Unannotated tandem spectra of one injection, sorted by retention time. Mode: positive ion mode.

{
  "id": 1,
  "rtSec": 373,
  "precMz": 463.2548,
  "ms2": {"202.939": 1000, "328.259": 1000, "139.060": 980, "177.111": 980, "253.078": 959, "375.958": 959, "392.228": 939, "442.249": 939, "428.286": 919, "379.930": 898, "317.052": 878, "271.008": 857, "423.011": 857, "461.293": 837, "309.205": 817, "379.263": 817, "383.697": 817, "394.880": 817, "404.234": 817, "270.059": 796, "461.187": 755, "133.082": 735}
}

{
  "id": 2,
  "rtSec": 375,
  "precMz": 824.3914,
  "ms2": {"724.427": 1000, "725.426": 829, "644.415": 527, "646.428": 344, "544.358": 278, "546.378": 268, "647.429": 259, "547.387": 165, "662.420": 160, "645.414": 148, "726.424": 145, "610.355": 144, "545.357": 123, "436.275": 117, "430.283": 107, "727.431": 107, "822.451": 92, "294.253": 88, "623.547": 81, "246.148": 78, "426.190": 78, "432.306": 78}
}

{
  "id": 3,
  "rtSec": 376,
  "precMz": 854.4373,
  "ms2": {"708.458": 1000, "740.444": 693, "741.467": 673, "462.246": 569, "594.403": 562, "422.216": 412, "576.302": 399, "694.380": 399, "626.377": 392, "800.690": 379, "806.555": 379, "709.465": 340, "782.431": 333, "175.094": 320, "177.108": 301, "366.198": 301, "480.241": 301, "192.111": 281, "310.232": 275, "515.975": 275, "575.286": 275, "405.143": 268}
}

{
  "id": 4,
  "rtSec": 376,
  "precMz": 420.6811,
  "ms2": {"339.699": 1000, "412.220": 766, "330.691": 747, "411.716": 721, "340.199": 675, "370.698": 643, "290.114": 630, "293.131": 572, "418.250": 520, "321.689": 513, "306.205": 480, "233.146": 422, "180.124": 390, "155.070": 377, "311.196": 351, "158.991": 344, "323.154": 344, "242.135": 338, "322.693": 338, "149.021": 325, "279.212": 318, "177.135": 312}
}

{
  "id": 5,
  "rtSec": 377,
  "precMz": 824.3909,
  "ms2": {"724.422": 1000, "725.426": 553, "644.410": 512, "646.424": 389, "546.373": 352, "544.358": 337, "610.351": 287, "647.438": 252, "545.361": 179, "726.426": 154, "547.388": 138, "645.415": 113, "662.419": 102, "430.292": 92, "432.306": 78, "433.306": 76, "548.388": 68, "479.277": 66, "431.299": 63, "562.373": 57, "611.362": 57, "648.427": 57}
}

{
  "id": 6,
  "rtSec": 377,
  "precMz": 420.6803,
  "ms2": {"340.196": 1000, "306.206": 986, "411.721": 941, "330.696": 728, "331.194": 728, "214.038": 724, "233.140": 498, "360.189": 484, "390.201": 452, "412.223": 443, "331.697": 438, "339.701": 429, "224.134": 419, "332.197": 392, "340.702": 392, "300.107": 373, "362.165": 369, "370.693": 369, "418.265": 360, "394.190": 336, "307.210": 332, "264.086": 304}
}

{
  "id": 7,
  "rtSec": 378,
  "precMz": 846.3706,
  "ms2": {"632.336": 1000, "633.339": 812, "746.408": 575, "748.409": 439, "747.402": 408, "634.345": 331, "842.458": 272, "452.275": 233, "682.408": 230, "450.272": 227, "632.602": 227, "347.208": 220, "445.305": 216, "453.267": 213, "846.378": 206, "498.287": 192, "181.046": 185, "674.843": 185, "632.071": 181, "335.159": 178, "413.273": 174, "554.344": 167}
}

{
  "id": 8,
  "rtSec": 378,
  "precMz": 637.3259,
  "ms2": {"575.390": 1000, "515.367": 526, "576.391": 458, "593.395": 388, "361.197": 177, "533.381": 165, "516.376": 163, "417.262": 157, "301.175": 155, "594.399": 152, "362.202": 133, "634.453": 122, "534.399": 108, "549.339": 98, "379.207": 90, "577.387": 86, "435.266": 77, "618.443": 72, "423.016": 71, "625.231": 68, "266.192": 67, "290.225": 67}
}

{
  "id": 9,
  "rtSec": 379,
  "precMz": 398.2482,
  "ms2": {"230.137": 1000, "266.211": 924, "380.278": 400, "238.217": 384, "231.142": 336, "145.099": 259, "116.069": 246, "338.232": 246, "207.095": 212, "135.081": 183, "122.106": 151, "267.217": 151, "284.227": 151, "338.273": 146, "395.308": 140, "209.122": 132, "351.152": 124, "169.104": 119, "313.171": 119, "119.086": 116, "377.924": 116, "212.133": 114}
}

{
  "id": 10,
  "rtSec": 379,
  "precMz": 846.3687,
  "ms2": {"632.339": 1000, "633.339": 460, "746.404": 265, "452.270": 253, "634.334": 235, "532.322": 130, "456.294": 123, "747.403": 123, "637.403": 112, "453.272": 109, "749.427": 102, "454.287": 100, "748.403": 100, "421.250": 97, "213.000": 93, "533.910": 91, "665.383": 91, "569.358": 88, "573.505": 86, "506.319": 84, "455.294": 83, "394.177": 81}
}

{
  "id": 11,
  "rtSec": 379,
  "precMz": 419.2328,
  "ms2": {"411.716": 1000, "306.204": 783, "330.690": 607, "331.192": 487, "412.217": 417, "339.696": 323, "307.207": 283, "370.696": 275, "331.697": 251, "233.137": 233, "214.043": 214, "149.022": 211, "308.114": 201, "340.695": 201, "321.682": 195, "283.118": 174, "290.109": 174, "179.083": 171, "282.904": 163, "371.196": 163, "276.244": 158, "260.214": 155}
}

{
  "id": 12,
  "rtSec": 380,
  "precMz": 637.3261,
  "ms2": {"575.390": 1000, "515.369": 614, "576.391": 610, "593.400": 606, "361.198": 405, "516.372": 311, "634.455": 253, "417.257": 187, "533.384": 170, "594.409": 149, "635.455": 134, "362.203": 122, "418.253": 120, "577.387": 109, "301.177": 102, "379.207": 97, "265.178": 84, "319.190": 73, "618.432": 73, "517.371": 71, "500.263": 69, "637.322": 65}
}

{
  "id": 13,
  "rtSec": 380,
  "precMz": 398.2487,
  "ms2": {"230.138": 1000, "266.212": 677, "238.218": 322, "267.214": 212, "380.281": 152, "231.143": 138, "239.218": 113, "271.152": 83, "338.263": 77, "230.172": 64, "381.285": 62, "324.245": 61, "143.094": 60, "157.108": 60, "328.216": 60, "323.250": 58, "117.081": 56, "145.100": 56, "339.225": 54, "142.089": 53, "120.079": 49, "395.195": 49}
}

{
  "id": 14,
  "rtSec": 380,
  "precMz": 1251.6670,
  "ms2": {"637.391": 1000, "638.392": 396, "639.392": 119, "824.484": 56, "1099.956": 49, "165.120": 47, "1232.264": 42, "1166.645": 39, "361.196": 38, "854.553": 38, "970.197": 38, "640.398": 37, "167.105": 35, "846.468": 34, "862.440": 34, "1168.263": 34, "418.238": 33, "799.136": 33, "428.233": 33, "480.223": 33, "576.374": 33, "496.273": 32}
}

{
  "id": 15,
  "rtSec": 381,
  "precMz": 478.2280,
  "ms2": {"476.298": 1000, "406.256": 225, "306.202": 160, "407.262": 75, "344.220": 71, "418.256": 70, "346.234": 63, "347.245": 47, "194.080": 37, "419.259": 37, "407.341": 36, "345.219": 34, "458.287": 32, "288.190": 31, "292.187": 30, "307.202": 29, "237.237": 28, "420.749": 28, "138.144": 26, "209.165": 26, "281.187": 25, "388.251": 25}
}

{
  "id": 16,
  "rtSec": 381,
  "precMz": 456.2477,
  "ms2": {"436.305": 1000, "396.273": 486, "437.307": 233, "266.213": 216, "288.145": 210, "397.276": 186, "238.217": 163, "366.264": 137, "442.324": 111, "315.178": 105, "228.124": 94, "441.322": 89, "438.311": 85, "209.194": 79, "316.186": 75, "188.092": 69, "253.199": 66, "114.055": 60, "191.183": 59, "267.211": 57, "289.149": 52, "302.163": 51}
}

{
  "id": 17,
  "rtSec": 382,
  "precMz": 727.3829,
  "ms2": {"725.441": 1000, "612.360": 304, "446.263": 258, "613.352": 242, "328.182": 178, "334.237": 175, "420.258": 173, "251.165": 134, "515.307": 131, "375.248": 129, "376.310": 124, "461.287": 124, "442.264": 121, "374.221": 119, "357.990": 116, "209.145": 111, "230.136": 111, "391.017": 108, "445.259": 108, "530.259": 108, "245.144": 106, "304.171": 106}
}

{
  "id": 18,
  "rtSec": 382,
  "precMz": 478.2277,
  "ms2": {"476.299": 1000, "406.257": 756, "306.204": 473, "346.233": 305, "418.257": 223, "407.261": 222, "344.222": 206, "307.210": 116, "419.255": 97, "308.163": 74, "311.130": 64, "186.076": 61, "288.198": 61, "345.221": 59, "362.224": 49, "194.078": 48, "230.015": 48, "319.236": 48, "309.147": 45, "456.705": 45, "209.076": 44, "169.156": 43}
}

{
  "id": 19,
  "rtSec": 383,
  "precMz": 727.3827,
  "ms2": {"725.444": 1000, "612.359": 771, "613.356": 454, "442.250": 366, "420.268": 193, "603.287": 154, "598.337": 149, "139.121": 137, "238.222": 127, "306.198": 127, "333.261": 122, "485.224": 120, "671.180": 115, "267.112": 112, "350.237": 112, "464.125": 112, "687.524": 112, "275.109": 110, "306.170": 110, "626.398": 110, "330.239": 107, "419.175": 107}
}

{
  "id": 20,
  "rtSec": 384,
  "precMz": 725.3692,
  "ms2": {"612.361": 1000, "723.526": 296, "239.246": 239, "489.384": 239, "722.486": 235, "375.254": 221, "420.259": 221, "133.084": 216, "421.260": 216, "478.281": 216, "431.204": 211, "494.861": 211, "711.880": 211, "205.134": 207, "298.226": 207, "331.220": 207, "633.354": 207, "695.734": 207, "135.001": 202, "371.176": 202, "419.201": 202, "442.250": 202}
}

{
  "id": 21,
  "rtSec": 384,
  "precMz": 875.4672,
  "ms2": {"478.277": 1000, "479.279": 407, "480.282": 109, "420.274": 85, "873.560": 73, "476.297": 66, "406.261": 48, "457.306": 44, "477.303": 34, "421.273": 33, "500.264": 31, "419.267": 29, "366.267": 26, "234.997": 26, "418.247": 26, "422.183": 25, "475.280": 25, "321.066": 24, "396.275": 22, "422.314": 22, "526.331": 22, "482.319": 22}
}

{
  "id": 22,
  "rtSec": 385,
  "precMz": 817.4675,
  "ms2": {"420.272": 1000, "421.273": 294, "815.511": 117, "622.426": 91, "306.203": 75, "442.255": 58, "419.282": 55, "422.278": 55, "330.197": 49, "307.203": 44, "242.101": 32, "288.207": 32, "328.195": 32, "464.275": 32, "315.129": 31, "511.246": 31, "215.077": 30, "237.219": 29, "421.358": 29, "568.251": 29, "766.360": 29, "366.911": 28}
}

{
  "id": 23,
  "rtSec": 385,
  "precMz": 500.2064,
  "ms2": {"328.187": 1000, "428.242": 391, "420.271": 322, "485.348": 255, "329.190": 229, "486.356": 155, "398.214": 134, "121.075": 112, "359.209": 112, "422.289": 110, "451.254": 100, "182.019": 98, "306.203": 98, "229.973": 89, "247.205": 89, "291.238": 86, "360.212": 86, "323.174": 84, "368.020": 84, "497.303": 84, "341.193": 83, "368.218": 83}
}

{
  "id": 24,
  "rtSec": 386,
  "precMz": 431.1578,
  "ms2": {"205.126": 1000, "147.082": 552, "397.238": 426, "56.029": 413, "415.265": 371, "428.741": 356, "323.680": 350, "359.177": 350, "374.272": 336, "329.169": 329, "338.076": 315, "429.351": 315, "202.119": 308, "160.085": 301, "299.082": 301, "294.947": 287, "300.894": 287, "226.942": 273, "398.297": 273, "412.182": 273, "149.057": 266, "399.279": 266}
}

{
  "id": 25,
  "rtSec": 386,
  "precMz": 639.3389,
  "ms2": {"637.393": 1000, "328.182": 635, "428.230": 609, "480.267": 609, "458.152": 565, "575.394": 557, "622.600": 531, "384.221": 504, "577.245": 496, "578.220": 496, "582.207": 470, "334.264": 452, "561.833": 452, "429.234": 426, "527.208": 426, "143.084": 409, "392.198": 391, "419.216": 383, "421.256": 383, "632.343": 383, "275.115": 374, "320.175": 374}
}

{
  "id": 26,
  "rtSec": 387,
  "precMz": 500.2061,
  "ms2": {"328.186": 1000, "420.270": 953, "428.236": 694, "485.354": 603, "368.212": 376, "359.204": 335, "442.253": 328, "369.219": 290, "421.272": 287, "247.203": 268, "429.251": 243, "422.292": 224, "436.741": 205, "306.202": 202, "322.133": 199, "330.206": 193, "347.237": 193, "249.186": 186, "346.208": 186, "291.275": 183, "250.113": 180, "284.200": 167}
}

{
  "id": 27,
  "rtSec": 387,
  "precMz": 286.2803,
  "ms2": {"184.111": 1000, "284.172": 886, "257.123": 791, "284.330": 750, "218.125": 719, "227.113": 698, "278.246": 646, "257.160": 614, "233.213": 604, "243.124": 594, "153.077": 552, "98.974": 521, "156.033": 511, "268.079": 469, "211.130": 459, "268.298": 459, "249.223": 438, "113.132": 427, "229.220": 427, "277.136": 427, "221.121": 396, "202.017": 386}
}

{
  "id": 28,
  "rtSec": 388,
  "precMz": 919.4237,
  "ms2": {"500.255": 1000, "328.184": 484, "733.426": 446, "789.989": 440, "442.260": 418, "428.236": 391, "443.250": 386, "501.254": 348, "478.282": 326, "876.229": 321, "742.964": 288, "346.243": 283, "728.415": 283, "267.191": 277, "474.972": 277, "501.331": 277, "734.435": 277, "734.512": 272, "802.061": 266, "848.503": 261, "406.187": 255, "748.315": 250}
}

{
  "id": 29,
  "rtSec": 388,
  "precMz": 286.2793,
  "ms2": {"257.138": 1000, "227.121": 982, "284.331": 771, "284.299": 716, "236.131": 523, "246.139": 495, "218.266": 459, "238.118": 440, "284.164": 440, "213.124": 422, "213.164": 422, "232.124": 422, "100.993": 413, "149.129": 413, "193.089": 413, "222.095": 404, "226.149": 394, "260.116": 394, "128.994": 385, "181.194": 385, "191.027": 385, "200.107": 385}
}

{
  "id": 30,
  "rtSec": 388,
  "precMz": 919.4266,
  "ms2": {"428.236": 1000, "442.252": 762, "328.185": 749, "500.251": 457, "501.254": 444, "733.402": 411, "917.360": 411, "520.302": 384, "346.246": 371, "569.898": 358, "453.184": 351, "572.137": 338, "813.245": 318, "521.096": 298, "565.334": 298, "673.425": 298, "916.487": 292, "917.602": 292, "724.212": 278, "330.199": 271, "635.387": 271, "423.210": 265}
}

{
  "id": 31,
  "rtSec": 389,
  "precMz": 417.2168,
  "ms2": {"306.204": 1000, "288.190": 75, "307.209": 67, "195.171": 63, "294.155": 35, "244.199": 33, "371.422": 33, "239.166": 32, "151.075": 31, "330.692": 31, "415.255": 31, "209.148": 30, "166.099": 29, "197.764": 29, "136.076": 28, "263.199": 27, "266.096": 27, "305.196": 27, "393.208": 27, "138.056": 26, "169.151": 26, "305.297": 26}
}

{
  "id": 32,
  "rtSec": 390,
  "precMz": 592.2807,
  "ms2": {"590.423": 1000, "573.408": 857, "408.174": 487, "531.208": 455, "520.324": 442, "574.389": 396, "389.245": 370, "281.103": 357, "418.769": 357, "503.326": 357, "325.146": 344, "247.206": 338, "556.339": 338, "328.206": 331, "371.161": 331, "522.182": 331, "336.253": 325, "329.193": 318, "308.172": 312, "489.705": 312, "188.095": 305, "336.144": 305}
}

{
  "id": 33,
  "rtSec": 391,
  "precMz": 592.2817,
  "ms2": {"590.422": 1000, "408.171": 841, "573.395": 776, "222.080": 732, "324.139": 493, "336.143": 486, "409.161": 464, "520.316": 449, "175.095": 413, "327.123": 406, "383.205": 406, "574.341": 406, "582.189": 377, "445.273": 370, "488.214": 355, "505.232": 355, "150.089": 348, "260.232": 348, "221.147": 341, "174.075": 333, "243.118": 333, "503.308": 326}
}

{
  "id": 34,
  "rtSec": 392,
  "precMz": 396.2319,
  "ms2": {"230.139": 1000, "266.212": 821, "238.216": 393, "338.268": 252, "267.213": 207, "339.268": 150, "380.275": 110, "324.260": 84, "117.072": 73, "394.230": 72, "137.106": 71, "129.993": 65, "231.138": 63, "223.214": 59, "148.005": 56, "194.052": 50, "209.180": 50, "287.036": 50, "245.924": 49, "93.070": 47, "297.255": 47, "381.283": 47}
}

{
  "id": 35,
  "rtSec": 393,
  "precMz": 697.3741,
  "ms2": {"694.446": 1000, "695.458": 647, "594.399": 368, "595.398": 300, "386.225": 169, "233.158": 157, "247.217": 155, "209.192": 152, "331.191": 149, "347.239": 143, "303.187": 140, "379.967": 140, "610.807": 140, "418.887": 137, "601.315": 137, "362.920": 134, "424.919": 134, "463.316": 134, "308.151": 131, "513.873": 131, "135.003": 128, "659.276": 128}
}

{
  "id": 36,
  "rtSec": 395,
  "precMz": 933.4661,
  "ms2": {"478.275": 1000, "479.280": 326, "500.258": 134, "418.254": 88, "259.026": 77, "802.573": 75, "500.293": 71, "568.246": 68, "478.195": 60, "839.386": 60, "478.090": 57, "579.762": 57, "697.399": 57, "752.102": 55, "349.039": 54, "501.313": 52, "737.518": 52, "774.235": 52, "396.271": 51, "477.325": 51, "576.729": 51, "777.505": 51}
}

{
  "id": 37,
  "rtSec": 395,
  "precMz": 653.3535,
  "ms2": {"140.087": 1000, "167.069": 934, "558.231": 934, "233.092": 918, "271.317": 868, "650.435": 868, "315.172": 852, "228.200": 803, "382.095": 803, "188.087": 787, "338.175": 770, "187.150": 754, "253.903": 721, "541.201": 721, "555.222": 721, "585.231": 721, "216.117": 705, "622.367": 705, "376.199": 688, "609.254": 688, "310.285": 672, "430.911": 672}
}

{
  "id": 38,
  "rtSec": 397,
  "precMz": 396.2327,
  "ms2": {"338.268": 1000, "339.274": 413, "230.141": 207, "324.257": 192, "209.192": 159, "130.083": 128, "356.291": 119, "394.202": 117, "88.116": 100, "347.212": 92, "241.218": 88, "388.734": 88, "99.007": 86, "245.132": 83, "283.219": 83, "333.206": 83, "223.202": 81, "331.197": 81, "334.973": 81, "339.196": 81, "199.067": 79, "119.082": 78}
}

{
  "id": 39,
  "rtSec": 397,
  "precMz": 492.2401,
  "ms2": {"490.276": 1000, "304.186": 373, "392.239": 343, "418.257": 181, "167.145": 173, "292.186": 167, "393.249": 144, "357.904": 116, "490.348": 114, "419.269": 109, "184.073": 106, "133.084": 95, "288.921": 85, "330.893": 85, "358.834": 83, "305.196": 81, "478.224": 81, "207.148": 79, "403.256": 79, "411.722": 79, "475.301": 79, "258.181": 77}
}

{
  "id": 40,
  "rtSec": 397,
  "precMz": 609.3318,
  "ms2": {"184.111": 1000, "306.138": 870, "188.120": 754, "511.313": 728, "505.052": 714, "524.302": 714, "606.261": 714, "434.249": 701, "527.221": 701, "363.921": 688, "607.477": 688, "291.273": 675, "446.205": 675, "509.268": 623, "230.115": 597, "597.403": 597, "226.044": 584, "272.120": 571, "542.265": 545, "270.976": 532, "278.282": 532, "368.245": 532}
}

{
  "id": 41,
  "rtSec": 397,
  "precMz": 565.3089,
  "ms2": {"500.256": 1000, "430.254": 746, "562.292": 701, "368.218": 642, "563.300": 567, "428.236": 545, "502.274": 522, "320.157": 493, "550.220": 470, "356.929": 425, "500.355": 425, "265.165": 388, "351.287": 388, "364.240": 388, "504.234": 388, "545.390": 381, "362.923": 373, "446.242": 358, "98.987": 351, "184.006": 351, "302.166": 351, "535.191": 343}
}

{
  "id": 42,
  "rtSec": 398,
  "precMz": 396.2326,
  "ms2": {"338.267": 1000, "324.246": 272, "339.270": 241, "209.189": 196, "230.140": 127, "113.102": 110, "133.096": 108, "233.067": 105, "191.180": 96, "322.693": 95, "178.044": 93, "119.085": 91, "330.093": 91, "376.237": 88, "231.090": 84, "338.159": 83, "393.219": 79, "394.292": 79, "111.078": 77, "250.185": 77, "133.064": 76, "252.234": 76}
}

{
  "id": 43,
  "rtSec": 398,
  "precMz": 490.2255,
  "ms2": {"304.184": 1000, "418.254": 582, "305.190": 530, "419.255": 332, "292.187": 328, "393.234": 325, "379.233": 317, "392.239": 291, "278.170": 280, "488.318": 261, "470.317": 250, "238.185": 205, "167.143": 194, "430.187": 194, "315.213": 187, "459.668": 187, "460.240": 183, "182.097": 164, "203.027": 164, "252.193": 164, "263.867": 164, "473.801": 164}
}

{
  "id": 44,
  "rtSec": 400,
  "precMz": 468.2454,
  "ms2": {"236.199": 1000, "167.142": 958, "264.196": 552, "265.203": 182, "378.263": 173, "379.269": 153, "238.182": 140, "352.250": 139, "302.155": 106, "330.189": 106, "466.535": 93, "237.207": 90, "353.255": 85, "168.148": 81, "266.976": 78, "451.280": 71, "169.154": 70, "310.165": 70, "192.108": 68, "283.192": 66, "316.179": 63, "332.168": 63}
}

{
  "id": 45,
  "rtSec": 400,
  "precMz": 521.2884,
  "ms2": {"519.339": 1000, "251.130": 576, "358.355": 528, "350.157": 509, "229.997": 500, "227.128": 491, "155.070": 481, "193.127": 481, "347.231": 481, "196.022": 462, "181.049": 453, "383.200": 444, "246.220": 434, "171.071": 425, "201.068": 425, "259.116": 425, "497.289": 425, "306.915": 406, "231.145": 396, "263.105": 387, "519.262": 387, "368.188": 377}
}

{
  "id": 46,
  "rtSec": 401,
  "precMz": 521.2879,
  "ms2": {"519.337": 1000, "518.367": 398, "503.288": 358, "385.181": 312, "144.079": 307, "420.285": 290, "346.242": 284, "293.088": 278, "480.250": 278, "259.117": 273, "335.276": 273, "381.181": 250, "137.099": 244, "484.813": 244, "171.064": 239, "200.110": 239, "369.132": 239, "437.336": 239, "513.841": 239, "262.103": 233, "441.289": 233, "127.034": 227}
}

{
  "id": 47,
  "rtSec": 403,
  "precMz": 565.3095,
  "ms2": {"563.391": 1000, "445.499": 829, "562.294": 803, "426.234": 790, "562.403": 777, "529.385": 763, "563.316": 737, "226.942": 724, "425.214": 711, "294.947": 685, "250.141": 658, "563.598": 658, "547.309": 632, "288.919": 619, "462.772": 619, "474.985": 619, "529.271": 619, "171.069": 605, "193.161": 605, "529.307": 605, "428.239": 592, "465.239": 592}
}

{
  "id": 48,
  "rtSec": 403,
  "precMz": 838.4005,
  "ms2": {"724.425": 1000, "725.434": 622, "315.023": 216, "546.367": 203, "661.445": 187, "672.206": 181, "445.814": 175, "422.306": 165, "582.851": 156, "547.393": 152, "484.082": 149, "327.230": 143, "466.339": 143, "820.768": 143, "773.482": 140, "634.767": 136, "324.927": 133, "431.324": 133, "546.318": 133, "749.458": 133, "430.290": 130, "563.370": 130}
}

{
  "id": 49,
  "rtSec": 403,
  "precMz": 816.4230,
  "ms2": {"636.444": 1000, "637.448": 810, "344.208": 240, "504.369": 156, "293.246": 154, "454.275": 154, "362.307": 150, "247.239": 148, "257.223": 135, "420.280": 135, "638.451": 135, "814.386": 124, "178.138": 120, "177.175": 116, "187.084": 114, "127.114": 112, "585.212": 106, "238.183": 103, "345.206": 103, "155.108": 101, "382.235": 93, "179.137": 91}
}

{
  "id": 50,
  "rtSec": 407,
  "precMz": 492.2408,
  "ms2": {"420.273": 1000, "306.204": 668, "421.277": 213, "307.208": 173, "288.198": 64}
}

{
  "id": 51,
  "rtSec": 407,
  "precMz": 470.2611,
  "ms2": {"302.161": 1000, "266.212": 821, "238.217": 476, "380.280": 293, "303.165": 147, "267.215": 146, "452.302": 107, "381.276": 105, "239.221": 57, "284.223": 47, "238.278": 42, "285.228": 39, "398.285": 36, "467.538": 36, "135.932": 29, "69.933": 29, "116.071": 27, "399.292": 26, "169.165": 26, "281.182": 25, "221.157": 25, "305.242": 24}
}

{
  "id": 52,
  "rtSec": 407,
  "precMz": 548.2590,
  "ms2": {"546.335": 1000, "380.171": 990, "344.223": 949, "458.290": 858, "362.221": 776, "324.144": 726, "546.299": 716, "477.304": 710, "308.149": 639, "138.049": 609, "418.251": 604, "476.300": 528, "194.080": 477, "478.278": 381, "530.319": 335, "121.065": 309, "345.222": 309, "489.707": 294, "192.068": 289, "260.123": 289, "490.277": 274, "276.216": 269}
}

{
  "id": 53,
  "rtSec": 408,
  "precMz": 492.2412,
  "ms2": {"306.205": 1000, "420.273": 970, "421.275": 239, "307.208": 189, "288.195": 65, "422.282": 55}
}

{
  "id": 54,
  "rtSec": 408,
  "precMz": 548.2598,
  "ms2": {"344.220": 1000, "308.147": 820, "380.167": 486, "476.299": 483, "324.141": 388, "194.079": 375, "458.290": 277, "362.231": 270, "530.308": 191, "345.221": 154, "477.301": 148, "309.152": 103, "227.086": 90, "459.288": 89, "176.071": 81, "252.117": 81, "381.171": 77, "478.290": 77, "363.230": 74, "514.280": 68, "490.275": 67, "195.085": 63}
}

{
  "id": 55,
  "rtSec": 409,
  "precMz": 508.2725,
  "ms2": {"508.267": 1000, "95.088": 338, "322.164": 233, "454.250": 228, "472.268": 204, "340.180": 198, "301.161": 180, "302.173": 168, "193.128": 153, "340.690": 153, "506.372": 153, "140.076": 147, "288.917": 147, "267.217": 144, "380.280": 144, "480.251": 141, "107.080": 138, "116.071": 138, "194.077": 138, "190.171": 135, "278.174": 135, "381.184": 135}
}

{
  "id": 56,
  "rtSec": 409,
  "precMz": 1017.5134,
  "ms2": {"548.320": 1000, "492.293": 594, "549.324": 365, "493.297": 195, "550.324": 92, "380.165": 52, "551.322": 46, "494.299": 44, "442.255": 35, "420.268": 31, "508.330": 26, "549.417": 26, "514.276": 25, "458.225": 23, "530.307": 23, "476.306": 21, "470.313": 21, "530.249": 20}
}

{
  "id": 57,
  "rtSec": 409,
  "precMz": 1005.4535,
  "ms2": {"442.253": 1000, "514.275": 841, "861.519": 287, "747.450": 198, "515.278": 187, "862.519": 179, "933.541": 173, "328.185": 171, "819.470": 156, "443.262": 153, "934.536": 125, "748.450": 97, "820.486": 83, "470.311": 55, "633.385": 53, "444.241": 52, "935.546": 49, "527.282": 46, "181.122": 45, "821.475": 44, "936.572": 43, "442.369": 41}
}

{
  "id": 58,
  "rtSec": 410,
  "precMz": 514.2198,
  "ms2": {"328.185": 1000, "442.252": 412, "329.189": 206, "443.256": 99, "302.157": 86, "508.322": 81, "470.314": 65, "346.198": 55, "238.217": 43, "340.176": 42, "354.225": 39, "266.207": 38, "509.330": 38, "508.286": 37, "284.197": 36, "444.253": 35, "302.212": 34, "276.236": 32, "341.180": 31, "508.248": 31, "358.192": 30, "165.090": 29}
}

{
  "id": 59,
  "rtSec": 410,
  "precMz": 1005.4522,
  "ms2": {"442.254": 1000, "514.273": 682, "861.517": 385, "747.448": 376, "328.185": 325, "933.538": 325, "862.524": 298, "443.259": 270, "515.276": 206, "820.474": 194, "819.464": 181, "934.528": 172, "863.525": 164, "508.321": 135, "748.449": 115, "749.448": 82, "509.327": 74, "526.334": 74, "935.549": 74, "329.181": 72, "492.279": 71, "470.313": 69}
}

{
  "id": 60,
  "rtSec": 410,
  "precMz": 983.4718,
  "ms2": {"442.253": 1000, "514.273": 756, "443.257": 268, "515.275": 233, "328.184": 225, "492.290": 111, "493.291": 57, "444.256": 53, "516.280": 45, "329.188": 24}
}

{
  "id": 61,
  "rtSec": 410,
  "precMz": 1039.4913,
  "ms2": {"570.299": 1000, "498.278": 754, "442.251": 394, "514.273": 302, "499.281": 301, "571.304": 259, "384.211": 194, "443.257": 124, "515.274": 120, "328.186": 86, "330.124": 85, "572.300": 82, "548.316": 60, "1005.547": 53, "549.317": 48, "492.288": 48, "500.283": 46, "1036.588": 40, "576.324": 33, "566.279": 32, "493.293": 31, "508.277": 30}
}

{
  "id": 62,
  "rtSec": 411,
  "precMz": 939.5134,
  "ms2": {"470.311": 1000, "302.160": 314, "471.314": 283, "238.217": 113, "266.210": 110, "303.163": 83, "472.318": 78, "380.279": 35}
}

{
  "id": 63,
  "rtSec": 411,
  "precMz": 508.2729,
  "ms2": {"302.159": 1000, "470.311": 603, "114.056": 563, "506.310": 461, "300.143": 453, "442.249": 421, "304.229": 401, "207.173": 368, "276.231": 368, "471.310": 364, "454.258": 340, "340.178": 316, "436.234": 316, "322.167": 304, "492.267": 296, "347.208": 279, "179.184": 251, "151.107": 247, "295.207": 247, "504.292": 243, "116.073": 239, "378.212": 239}
}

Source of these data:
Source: Cyanobacteria
Instrument: maXis
Preparation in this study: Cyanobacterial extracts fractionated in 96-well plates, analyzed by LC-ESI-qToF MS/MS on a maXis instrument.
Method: LC-ESI-qToF MS/MS, maXis
Study: Cyanobacteria
